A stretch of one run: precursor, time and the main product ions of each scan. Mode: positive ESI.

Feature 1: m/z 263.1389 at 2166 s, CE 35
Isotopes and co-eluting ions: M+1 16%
115.9540;1.00 119.9731;0.21 246.1384;0.07

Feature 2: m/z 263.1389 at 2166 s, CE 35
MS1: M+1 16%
116.0171;0.02 120.0259;0.02 165.9668;1.00
219.1078;0.07 247.0320;0.06

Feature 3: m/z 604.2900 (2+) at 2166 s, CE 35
449.2995;0.05 498.4278;1.00 538.8089;0.02
555.4742;0.04 995.4837;0.19 996.4489;0.04

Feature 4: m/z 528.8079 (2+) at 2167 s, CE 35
279.1246;0.35 280.2626;0.04 392.2001;0.03
424.6089;0.09 438.3648;0.07 519.8077;0.06
665.4650;0.05 760.5644;0.09 778.5972;1.00
779.6133;0.33

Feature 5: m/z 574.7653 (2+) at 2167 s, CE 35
200.9767;0.10 425.9023;0.26 474.8358;0.64
517.2744;0.11 525.9800;1.00 565.9960;0.15
835.3914;0.45 850.4644;0.29 948.3989;0.71
949.5236;0.13

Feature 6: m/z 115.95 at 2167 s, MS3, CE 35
69.8920;1.00

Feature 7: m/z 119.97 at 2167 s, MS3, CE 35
92.9401;1.00

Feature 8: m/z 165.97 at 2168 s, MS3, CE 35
120.0247;1.00 148.9185;0.09

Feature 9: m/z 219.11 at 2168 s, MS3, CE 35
71.8756;0.02 119.9966;1.00 147.6988;0.04
190.5191;0.05

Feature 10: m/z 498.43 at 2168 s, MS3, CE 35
212.2157;0.06 379.2332;0.05 383.8405;0.06
417.4005;0.17 432.8611;0.19 440.5466;0.17
441.7290;0.08 449.3900;1.00 480.9761;0.07
489.6225;0.30

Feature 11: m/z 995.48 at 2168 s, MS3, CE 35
897.5717;1.00 978.6245;0.04

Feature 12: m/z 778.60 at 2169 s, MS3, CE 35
552.5074;0.06 566.4199;0.32 570.4962;0.24
647.3547;0.04 665.4330;0.06 679.4860;0.13
742.5727;0.05 750.5444;0.09 760.6166;1.00
761.5236;0.05

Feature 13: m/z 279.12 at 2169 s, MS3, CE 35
165.1826;0.05 182.0132;1.00 228.7129;0.04
232.9983;0.55 260.9174;0.32

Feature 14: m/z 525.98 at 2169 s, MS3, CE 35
172.9566;0.11 200.9512;0.08 417.1634;0.04
425.8302;1.00 427.1104;0.05 482.4834;0.06
487.9730;0.02 499.2798;0.08 516.7936;0.02
517.5540;0.07

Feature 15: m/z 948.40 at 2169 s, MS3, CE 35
850.5536;1.00 930.5812;0.03

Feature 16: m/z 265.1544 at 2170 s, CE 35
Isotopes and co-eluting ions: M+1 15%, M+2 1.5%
165.9854;1.00 219.1635;0.08 236.8958;0.02
247.0622;0.09

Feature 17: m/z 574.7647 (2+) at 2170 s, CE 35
200.9882;0.10 425.7932;0.18 474.9073;0.79
517.5721;0.12 526.0217;1.00 835.3942;0.34
836.4194;0.11 850.4946;0.27 948.4560;0.71
949.5508;0.18

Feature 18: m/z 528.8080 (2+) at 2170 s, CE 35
279.1467;0.38 280.1919;0.04 424.5490;0.11
438.5170;0.09 520.1039;0.08 665.4562;0.08
760.6061;0.09 778.5396;1.00 779.5714;0.35
792.6014;0.04

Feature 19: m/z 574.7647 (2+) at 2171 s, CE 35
426.0170;0.17 474.9348;0.76 526.0292;1.00
566.0497;0.21 835.3823;0.31 836.3762;0.12
850.5193;0.17 851.4883;0.09 948.4424;0.59
949.4197;0.21

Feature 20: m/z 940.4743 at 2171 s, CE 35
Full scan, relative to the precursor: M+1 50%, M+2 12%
535.3372;0.13 599.4258;0.07 616.3387;0.45
730.3831;0.21 790.4179;0.16 791.5170;0.07
808.4584;0.29 827.6024;0.11 922.5806;0.25
923.5151;1.00

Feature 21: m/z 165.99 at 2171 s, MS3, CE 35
120.0294;1.00 148.9588;0.08

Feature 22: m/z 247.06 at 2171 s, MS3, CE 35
203.1261;0.05 219.1456;1.00

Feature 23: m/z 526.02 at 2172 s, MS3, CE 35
173.1909;0.04 201.0221;0.04 425.8981;1.00
426.9806;0.03 482.3698;0.03 499.2895;0.03
517.1602;0.12 517.8357;0.02

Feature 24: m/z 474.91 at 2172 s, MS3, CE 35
425.8310;1.00 427.0045;0.03 465.8681;0.04

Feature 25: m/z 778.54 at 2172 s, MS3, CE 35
552.5519;0.05 566.5166;0.22 570.5475;0.24
647.4428;0.07 665.3928;0.06 679.4185;0.11
742.4800;0.09 750.7168;0.16 760.6104;1.00
761.6729;0.04

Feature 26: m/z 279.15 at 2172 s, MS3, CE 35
135.9063;0.14 182.0826;1.00 216.6502;0.06
233.0835;0.87 261.1891;0.09

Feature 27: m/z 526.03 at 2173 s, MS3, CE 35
173.1280;0.10 200.9493;0.03 411.3880;0.02
425.8450;1.00 426.9168;0.03 482.7020;0.05
516.9003;0.15

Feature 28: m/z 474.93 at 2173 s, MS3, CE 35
383.4820;0.02 416.9403;0.04 425.9624;1.00
466.4984;0.03

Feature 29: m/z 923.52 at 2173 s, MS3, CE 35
535.4250;0.21 581.2869;0.23 592.4688;0.16
599.3337;1.00 713.2549;0.54 793.4073;0.14
808.2093;0.15 810.3827;0.43 905.4198;0.60
906.4038;0.14

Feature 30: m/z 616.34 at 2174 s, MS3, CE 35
355.2751;0.11 388.4111;0.17 406.2128;0.15
466.2645;0.25 484.3092;0.67 502.3378;0.12
519.2463;0.09 580.3174;0.09 598.2756;0.23
599.3665;1.00

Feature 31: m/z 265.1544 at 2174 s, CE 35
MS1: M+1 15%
165.9588;1.00 219.1155;0.06 247.0841;0.09

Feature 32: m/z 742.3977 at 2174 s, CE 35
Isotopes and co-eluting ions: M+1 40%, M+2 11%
284.1096;0.20 383.3302;0.19 397.2225;0.41
468.3160;0.25 478.3560;0.19 496.2607;0.93
567.4750;0.23 577.3490;0.18 595.3355;1.00
643.4407;0.30

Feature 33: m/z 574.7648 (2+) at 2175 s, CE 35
201.0227;0.10 425.8937;0.23 474.9496;0.83
517.2110;0.14 525.9559;1.00 565.8348;0.10
835.4136;0.51 850.5330;0.26 948.4214;0.75
949.3836;0.15

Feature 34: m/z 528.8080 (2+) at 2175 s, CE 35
279.1325;0.35 424.5755;0.11 438.4900;0.13
519.8520;0.06 665.5453;0.07 760.5994;0.08
778.5358;1.00 779.5398;0.32 792.4691;0.08
793.5272;0.05

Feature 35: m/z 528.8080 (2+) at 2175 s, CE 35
279.1122;0.34 424.3032;0.04 425.0192;0.04
438.5267;0.08 519.8408;0.07 665.6093;0.06
760.6017;0.07 778.5574;1.00 779.5456;0.33
780.5318;0.07

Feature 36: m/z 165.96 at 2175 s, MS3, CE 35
119.9722;1.00 148.1144;0.04 149.0238;0.06

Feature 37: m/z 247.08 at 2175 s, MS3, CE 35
219.1117;1.00

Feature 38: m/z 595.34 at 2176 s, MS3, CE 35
284.1278;0.11 397.2927;0.36 423.2206;0.10
436.3112;0.08 464.3208;0.19 478.2748;0.11
496.3162;0.50 550.2521;0.08 567.3338;0.43
577.4101;1.00

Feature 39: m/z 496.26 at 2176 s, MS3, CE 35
284.1494;0.38 320.1554;0.08 337.2685;0.10
365.2420;0.33 379.1759;0.10 383.2337;0.07
397.3125;0.70 450.4534;0.17 468.3138;0.50
478.3625;1.00

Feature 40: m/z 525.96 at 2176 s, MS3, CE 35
173.0786;0.04 201.0901;0.05 310.4120;0.03
425.8629;1.00 427.0804;0.03 482.2991;0.05
508.6768;0.02 517.1177;0.10

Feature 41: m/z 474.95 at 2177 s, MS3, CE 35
417.1809;0.03 425.9021;1.00 426.7880;0.03
465.8881;0.05

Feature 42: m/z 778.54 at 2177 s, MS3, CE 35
438.3442;0.06 552.4813;0.10 566.4207;0.36
570.5986;0.29 647.5287;0.07 665.4292;0.05
679.5054;0.17 742.5576;0.06 750.5200;0.17
760.5405;1.00

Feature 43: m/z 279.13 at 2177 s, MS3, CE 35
115.7965;0.05 182.0943;1.00 218.2180;0.08
233.1753;0.75 261.2596;0.27

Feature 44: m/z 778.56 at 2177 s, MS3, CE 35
438.3270;0.05 442.4091;0.07 552.5370;0.05
566.3732;0.27 570.5430;0.17 647.6597;0.06
665.3913;0.06 679.4812;0.16 750.5816;0.15
760.5544;1.00

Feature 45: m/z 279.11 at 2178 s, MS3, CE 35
182.0063;1.00 233.1303;0.43 261.2367;0.08

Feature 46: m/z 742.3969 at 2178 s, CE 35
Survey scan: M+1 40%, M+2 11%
383.2191;0.18 397.2866;0.37 468.2967;0.25
478.3546;0.18 496.2916;1.00 567.4170;0.19
577.3636;0.19 595.3610;1.00 643.3437;0.27
724.4845;0.17

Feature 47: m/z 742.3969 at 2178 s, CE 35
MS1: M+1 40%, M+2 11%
284.1000;0.21 397.2570;0.29 468.3624;0.24
496.3021;0.84 497.3043;0.33 567.3973;0.26
577.3751;0.20 595.3291;1.00 596.3640;0.43
643.3802;0.29

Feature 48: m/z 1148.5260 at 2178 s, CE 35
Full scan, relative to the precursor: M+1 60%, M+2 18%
904.5717;0.02 1032.5417;0.05 1050.5486;1.00
1130.5367;0.08

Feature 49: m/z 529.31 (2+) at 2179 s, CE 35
265.1375;0.05 279.1015;0.37 280.2463;0.05
424.4261;0.05 438.5165;0.08 665.5076;0.07
760.5208;0.08 778.5995;1.00 779.5539;0.36
780.6199;0.06

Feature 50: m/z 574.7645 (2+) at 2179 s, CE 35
425.7690;0.17 474.9555;0.83 517.5165;0.13
526.0204;1.00 566.0428;0.27 835.4177;0.38
836.5291;0.11 850.5293;0.24 948.3853;0.73
949.4366;0.23

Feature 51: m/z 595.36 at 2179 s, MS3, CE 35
284.2333;0.13 379.1777;0.05 397.2084;0.34
464.2481;0.35 478.2529;0.13 482.2997;0.10
496.3395;0.53 549.3586;0.13 567.4405;0.49
577.4319;1.00

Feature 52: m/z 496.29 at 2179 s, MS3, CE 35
155.1040;0.05 284.2147;0.30 320.1933;0.11
337.1187;0.07 365.1537;0.37 379.3115;0.05
397.1490;0.72 450.4616;0.07 468.3885;0.59
478.2957;1.00

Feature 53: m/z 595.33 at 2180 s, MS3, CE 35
284.1776;0.16 365.2126;0.06 397.2017;0.33
423.1555;0.09 464.2654;0.26 478.4072;0.17
482.4050;0.08 496.2243;0.41 567.4282;0.39
577.4233;1.00

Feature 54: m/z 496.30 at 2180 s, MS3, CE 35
284.0900;0.27 320.1527;0.10 342.2090;0.06
365.1273;0.34 379.2463;0.07 383.2827;0.06
397.3065;0.58 450.3487;0.18 468.2632;0.40
478.2775;1.00

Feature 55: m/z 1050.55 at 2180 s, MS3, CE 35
640.5527;0.27 702.4296;0.21 720.4496;0.37
737.4536;0.46 850.4987;0.91 868.4551;0.18
886.4563;0.37 904.4875;0.46 1032.5808;1.00
1033.5681;0.23

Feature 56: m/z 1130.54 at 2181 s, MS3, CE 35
702.5620;0.03 886.3185;0.02 1015.0858;0.04
1032.6135;1.00

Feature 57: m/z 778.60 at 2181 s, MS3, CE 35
438.3733;0.05 552.5327;0.05 566.4973;0.30
570.5054;0.16 647.6169;0.07 661.4976;0.05
679.4516;0.11 750.6680;0.15 760.5704;1.00
761.5836;0.07

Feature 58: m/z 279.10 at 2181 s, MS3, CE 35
164.6539;0.14 182.1822;1.00 233.0827;0.55
261.0942;0.15

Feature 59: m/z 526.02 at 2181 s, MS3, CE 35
173.0535;0.05 201.1173;0.06 383.2793;0.04
425.9348;1.00 482.6458;0.04 499.5366;0.02
508.5404;0.03 517.0876;0.14

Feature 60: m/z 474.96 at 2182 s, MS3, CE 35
417.2518;0.04 425.9962;1.00 427.2733;0.02

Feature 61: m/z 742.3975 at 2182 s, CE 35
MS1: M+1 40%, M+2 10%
284.0727;0.17 397.3169;0.31 468.3784;0.25
478.3096;0.18 496.3094;1.00 567.3380;0.23
577.4599;0.16 595.4305;0.98 643.4005;0.28
724.4733;0.19

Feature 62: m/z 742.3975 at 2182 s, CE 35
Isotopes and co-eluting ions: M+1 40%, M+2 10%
284.1208;0.19 383.2661;0.20 397.2468;0.32
468.3624;0.22 496.3024;0.95 497.3143;0.28
567.4195;0.26 595.3323;1.00 596.4753;0.33
643.3707;0.26

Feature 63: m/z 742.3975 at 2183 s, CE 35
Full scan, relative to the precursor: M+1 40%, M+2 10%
397.2249;0.27 398.2488;0.29 496.3602;0.44
497.3302;0.90 498.3447;0.35 568.4210;0.27
595.5050;0.33 596.3859;1.00 597.3637;0.46
644.4078;0.27

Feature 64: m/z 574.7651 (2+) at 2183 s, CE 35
425.8243;0.16 474.9714;0.71 517.4252;0.18
526.0482;1.00 566.2614;0.22 835.3825;0.38
836.4651;0.16 850.4438;0.21 948.3472;0.62
949.4142;0.28

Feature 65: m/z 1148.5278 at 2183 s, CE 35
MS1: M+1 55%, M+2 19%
904.4884;0.03 1032.5364;0.06 1050.5914;1.00
1130.5254;0.08

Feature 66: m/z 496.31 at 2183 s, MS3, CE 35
284.1274;0.34 320.1659;0.10 337.3168;0.05
342.3705;0.08 351.2397;0.06 365.2746;0.36
397.2987;0.57 450.2545;0.18 468.3274;0.44
478.4208;1.00

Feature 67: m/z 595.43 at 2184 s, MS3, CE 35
284.0427;0.18 365.3544;0.05 397.3156;0.23
464.3148;0.15 466.3622;0.08 478.3595;0.14
482.3375;0.06 496.2892;0.43 567.4626;0.37
577.4422;1.00

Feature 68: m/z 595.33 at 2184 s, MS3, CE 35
284.2968;0.13 365.3131;0.09 397.2613;0.39
423.1200;0.09 464.2599;0.24 478.1785;0.15
482.3914;0.09 496.3822;0.47 567.4041;0.56
577.4014;1.00

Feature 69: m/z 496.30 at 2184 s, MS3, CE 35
284.1307;0.32 320.1379;0.12 336.9710;0.08
342.3876;0.07 365.1433;0.42 379.3104;0.08
397.3344;0.52 450.3169;0.15 468.2913;0.38
478.4120;1.00

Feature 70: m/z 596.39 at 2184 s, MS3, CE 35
284.1978;0.23 397.3019;0.18 398.3002;0.27
479.5199;0.12 481.5924;0.10 483.1717;0.17
497.3194;0.30 568.2707;0.58 577.3459;0.12
578.4105;1.00

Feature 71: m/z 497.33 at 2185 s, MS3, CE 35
284.2573;0.18 285.1916;0.14 366.1244;0.26
380.3319;0.15 397.2802;0.14 398.3740;0.47
451.2857;0.11 468.6754;0.12 469.4769;0.54
479.3634;1.00

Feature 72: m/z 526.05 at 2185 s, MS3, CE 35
173.0091;0.04 201.0564;0.04 202.0843;0.02
417.4883;0.05 425.9859;1.00 426.8763;0.03
482.9522;0.03 499.5453;0.08 508.4955;0.05
517.2495;0.11

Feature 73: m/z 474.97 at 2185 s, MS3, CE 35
417.3051;0.04 425.9322;1.00 426.9496;0.02

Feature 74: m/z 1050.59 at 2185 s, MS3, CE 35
640.4543;0.26 705.4587;0.21 720.3967;0.27
737.4840;0.46 741.5187;0.18 850.5043;1.00
886.4742;0.36 904.5011;0.43 1032.5596;0.99
1033.5872;0.23

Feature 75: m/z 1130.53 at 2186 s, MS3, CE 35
684.6063;0.02 720.5754;0.03 832.6344;0.04
886.6558;0.04 1014.6311;0.07 1032.6774;1.00
1095.2328;0.02

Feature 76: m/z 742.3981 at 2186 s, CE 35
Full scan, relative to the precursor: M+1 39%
383.2678;0.19 397.2360;0.39 468.3391;0.22
478.3259;0.19 496.3109;1.00 497.3690;0.32
567.4053;0.26 595.3644;0.98 596.4870;0.39
643.3965;0.30

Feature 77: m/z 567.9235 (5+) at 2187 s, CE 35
405.9996;0.52 500.5177;0.39 507.6473;0.35
667.7810;0.35 676.3636;1.00 1938.3256;0.42
1950.0842;0.34 1952.4465;0.50 1957.4535;0.64
1982.9310;0.54

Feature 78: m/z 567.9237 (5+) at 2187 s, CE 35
405.9703;0.34 500.8930;0.41 507.6502;0.24
667.5034;0.16 676.5498;1.00 810.6291;0.33
1871.7484;0.30 1965.0251;0.32 1977.6536;0.27
1984.6046;1.00

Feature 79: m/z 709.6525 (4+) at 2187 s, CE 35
638.7415;0.10 667.1594;0.08 668.1788;0.09
670.3763;0.13 676.5370;1.00 778.2160;0.08
810.5384;0.42 811.5156;0.17 1013.8972;0.20
1832.5692;0.12

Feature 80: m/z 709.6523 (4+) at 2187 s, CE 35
667.3514;0.09 670.5952;0.10 676.5635;1.00
810.5558;0.34 811.5908;0.16 1013.7055;0.09
1014.3890;0.17 1986.0599;0.09 1995.1534;0.08
1996.9474;0.35

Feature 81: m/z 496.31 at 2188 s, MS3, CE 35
284.2058;0.23 320.1595;0.10 337.1750;0.09
342.3296;0.05 365.1641;0.29 379.1238;0.05
397.2950;0.55 450.4423;0.19 468.3227;0.47
478.3961;1.00

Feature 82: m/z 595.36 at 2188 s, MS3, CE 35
284.1417;0.09 397.2048;0.28 450.3272;0.09
464.2487;0.22 478.3741;0.10 482.2025;0.11
496.2744;0.33 549.2861;0.09 567.4708;0.41
577.3263;1.00

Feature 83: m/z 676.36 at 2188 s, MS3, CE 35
466.9042;0.33 488.6215;0.27 523.5496;0.20
544.2061;0.21 558.5388;0.23 588.0403;0.26
605.8216;0.71 632.9125;0.48 643.3123;0.22
667.3239;1.00

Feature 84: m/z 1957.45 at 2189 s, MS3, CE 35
1806.7410;0.94 1816.9028;0.21 1854.7422;0.31
1857.5842;0.41 1900.8374;0.26 1912.1282;0.16
1933.5698;0.28 1941.7747;0.45 1947.8782;0.42
1955.4084;1.00

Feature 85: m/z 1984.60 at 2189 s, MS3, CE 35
1831.0515;0.51 1847.5747;1.00 1916.8433;0.76
1932.9800;0.74 1958.3621;0.28 1963.3022;0.61
1971.3611;0.39 1979.4790;0.49 1981.3633;0.29
1982.6736;0.33

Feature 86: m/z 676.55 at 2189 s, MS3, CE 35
270.0089;0.42 491.0982;0.31 596.6624;0.59
616.3538;0.42 638.6545;0.35 654.2289;0.35
661.0117;0.98 666.9661;0.54 667.5969;1.00
668.5810;0.37

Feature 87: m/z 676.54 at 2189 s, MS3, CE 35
249.1308;0.31 587.4442;0.47 596.4836;0.37
607.4559;0.36 615.9537;0.28 643.4915;0.32
660.5185;0.38 661.6479;0.52 664.7808;1.00
667.2891;0.74

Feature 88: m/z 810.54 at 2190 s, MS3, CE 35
260.9789;0.22 499.4090;0.30 516.4271;1.00
651.5129;0.27 662.4755;0.26 679.4133;0.41
680.4965;0.24 697.4724;0.75 792.6553;0.22
793.5374;0.48

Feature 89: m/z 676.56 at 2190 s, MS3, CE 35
505.2294;0.37 587.8173;0.57 596.9964;0.37
605.6194;0.53 616.5145;0.58 633.0184;0.78
661.5775;0.46 664.3215;0.50 666.9052;0.43
667.6923;1.00

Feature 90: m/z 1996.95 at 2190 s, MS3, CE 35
1907.0471;0.13 1922.6399;0.14 1924.6516;0.18
1955.5640;1.00 1961.6169;0.22 1974.1355;0.88
1975.4724;0.44 1981.1584;0.76 1982.7444;0.48
1994.4539;0.95

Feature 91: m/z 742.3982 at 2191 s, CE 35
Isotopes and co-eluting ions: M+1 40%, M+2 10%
397.2166;0.24 398.2911;0.30 469.3648;0.24
496.2884;0.42 497.3387;0.96 498.3152;0.28
595.5349;0.30 596.3952;1.00 597.4493;0.40
644.3902;0.29

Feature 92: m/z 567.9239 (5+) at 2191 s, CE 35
405.9731;0.41 500.6715;0.30 507.6006;0.35
550.3509;0.18 667.9454;0.20 676.5838;1.00
713.4367;0.14 810.5670;0.31 1966.2714;0.21
1986.4739;0.29

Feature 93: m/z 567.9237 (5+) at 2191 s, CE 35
406.0199;0.60 500.6609;0.62 507.8950;0.41
667.4952;0.30 668.3948;0.24 676.3683;1.00
677.0364;0.40 810.5287;0.41 811.5577;0.21
1904.0555;0.23

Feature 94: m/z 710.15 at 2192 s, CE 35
406.0320;0.09 605.7021;0.05 632.5871;0.07
638.7711;0.07 667.0779;0.08 667.9901;0.09
670.4355;0.09 671.1771;0.04 676.5912;1.00
680.6553;0.05

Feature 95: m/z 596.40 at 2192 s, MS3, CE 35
284.2515;0.17 365.2150;0.18 398.1792;0.65
464.2101;0.19 465.2295;0.20 479.3616;0.32
497.3366;0.57 568.4879;1.00 577.8281;0.34
578.5001;0.95

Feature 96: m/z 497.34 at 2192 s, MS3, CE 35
284.2544;0.12 285.0062;0.13 365.0769;0.06
366.1656;0.27 396.9367;0.09 397.7766;0.09
398.3893;0.39 451.2414;0.10 469.3989;0.49
479.3931;1.00

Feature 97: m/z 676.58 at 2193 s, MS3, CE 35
394.0278;0.18 576.3135;0.17 587.9097;0.49
596.6113;0.33 605.6449;0.21 632.5265;0.29
633.5544;0.31 638.8328;0.28 661.4130;0.28
667.4265;1.00

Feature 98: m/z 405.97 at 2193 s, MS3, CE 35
233.1420;1.00 261.1700;0.58 261.8621;0.04
263.1309;0.03 326.3381;0.16 340.4619;0.03
342.0883;0.11 349.3920;0.53 375.2218;0.06
383.1460;0.09

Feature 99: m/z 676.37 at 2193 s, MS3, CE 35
377.3571;0.33 588.1750;0.56 627.1389;0.34
632.7522;1.00 637.7126;0.52 643.0364;0.35
660.7453;0.52 661.6205;0.31 667.6124;0.67
668.4930;0.44

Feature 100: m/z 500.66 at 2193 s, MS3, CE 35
249.0678;0.48 377.3604;0.28 383.1634;0.35
388.7271;1.00 389.6790;0.45 405.7751;0.28
418.3331;0.56 420.0437;0.30 448.7647;0.52
491.6458;0.60

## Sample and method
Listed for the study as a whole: food metagenome, blank sample
MS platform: LTQ-FT (Thermo Fisher Scientific)
This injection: organism: food metagenome; food: Cheeses (processed)
Data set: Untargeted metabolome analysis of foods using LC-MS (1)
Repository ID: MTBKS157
